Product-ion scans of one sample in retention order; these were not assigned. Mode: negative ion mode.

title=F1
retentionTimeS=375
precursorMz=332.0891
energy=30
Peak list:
145.057 100

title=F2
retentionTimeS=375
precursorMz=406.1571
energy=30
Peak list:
73.034 60
111.043 18
130.068 100

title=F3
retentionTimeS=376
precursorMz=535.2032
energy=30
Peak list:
275.101 50
491.263 100

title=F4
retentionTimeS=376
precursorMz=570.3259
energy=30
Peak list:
526.295 9
570.325 100

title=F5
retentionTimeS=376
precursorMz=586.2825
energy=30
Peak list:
244.166 67
542.341 100

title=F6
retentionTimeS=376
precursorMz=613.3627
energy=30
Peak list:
613.375 100

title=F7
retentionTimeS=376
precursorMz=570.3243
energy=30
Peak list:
355.234 3
526.308 6
570.320 100

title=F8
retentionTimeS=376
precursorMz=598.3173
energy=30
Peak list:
568.294 6
568.326 9
598.324 100

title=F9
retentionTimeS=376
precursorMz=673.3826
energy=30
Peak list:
629.380 52
655.298 100

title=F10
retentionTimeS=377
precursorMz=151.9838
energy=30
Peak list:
45.996 100

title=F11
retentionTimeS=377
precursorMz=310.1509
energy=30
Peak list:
59.013 69
72.993 21
236.117 100

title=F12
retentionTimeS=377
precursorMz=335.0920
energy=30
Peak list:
228.944 100

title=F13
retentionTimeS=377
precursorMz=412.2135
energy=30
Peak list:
244.167 100

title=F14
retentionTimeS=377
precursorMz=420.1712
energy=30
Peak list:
61.990 100

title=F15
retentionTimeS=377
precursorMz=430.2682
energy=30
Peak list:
386.241 98
400.252 100

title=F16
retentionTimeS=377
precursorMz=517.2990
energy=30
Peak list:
473.283 100

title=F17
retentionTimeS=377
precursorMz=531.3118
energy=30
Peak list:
189.085 100
513.224 82

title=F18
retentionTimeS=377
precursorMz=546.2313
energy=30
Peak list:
546.257 100

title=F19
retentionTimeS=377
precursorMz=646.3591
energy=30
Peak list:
646.304 17
646.344 100

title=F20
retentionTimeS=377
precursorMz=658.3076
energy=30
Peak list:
658.374 100

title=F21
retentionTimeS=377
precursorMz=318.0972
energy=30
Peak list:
60.993 16
78.960 43
96.970 2
123.996 10
125.001 32
152.996 22
167.027 9
171.006 100
181.026 9
197.020 9
198.029 9
226.047 20

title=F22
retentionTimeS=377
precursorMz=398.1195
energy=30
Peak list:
61.989 100

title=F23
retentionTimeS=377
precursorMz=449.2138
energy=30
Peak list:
59.016 22
127.052 19
128.036 90
147.039 7
164.072 76
173.111 22
242.100 9
275.099 37
284.142 100
364.943 22
432.200 12

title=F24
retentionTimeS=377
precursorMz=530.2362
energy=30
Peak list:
486.210 100
486.282 57
530.232 15

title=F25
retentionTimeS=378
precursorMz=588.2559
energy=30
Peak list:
588.248 100
588.267 78
588.321 22

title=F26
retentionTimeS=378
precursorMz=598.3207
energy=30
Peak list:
411.240 2
568.300 7
568.332 1
580.258 4
580.290 1
598.321 100

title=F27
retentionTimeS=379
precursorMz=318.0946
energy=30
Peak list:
60.994 38
78.960 77
96.969 3
122.979 23
124.999 13
152.994 46
167.005 4
168.041 8
171.008 100
182.055 4
197.035 9

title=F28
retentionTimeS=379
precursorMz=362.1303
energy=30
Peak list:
130.059 56
144.084 19
145.061 39
146.063 39
160.069 10
198.028 46
236.067 62
270.120 100
275.097 40
288.124 69
302.127 42
332.121 89

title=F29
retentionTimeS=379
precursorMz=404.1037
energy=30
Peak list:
61.988 100

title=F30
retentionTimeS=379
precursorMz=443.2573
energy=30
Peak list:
61.988 12
130.062 68
131.044 85
166.081 19
285.231 100
310.222 78
328.254 54

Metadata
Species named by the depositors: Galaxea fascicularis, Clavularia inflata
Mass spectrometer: ABI Sciex 6600 TripleTOF
Study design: Two symbiotic corals, the stony coral Galaxea fascicularis and the soft coral Clavularia inflata, were exposed to acute heat stress (33 °C for 72 h) or kept at 27 °C. Whole holobiont metabolomes were compared to identify lineage-specific thermal responses.
Preparation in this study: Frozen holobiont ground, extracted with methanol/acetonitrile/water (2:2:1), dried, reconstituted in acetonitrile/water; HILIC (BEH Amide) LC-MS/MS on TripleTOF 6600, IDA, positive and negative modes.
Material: whole coral holobiont
Treatment: control (27 °C)
Method: HILIC, negative mode
Time: 72 h
Title: Lineage-Specific Thermal Tolerance Mechanisms in Stony and Soft Corals: Insights from Photophysiology and Metabolomics
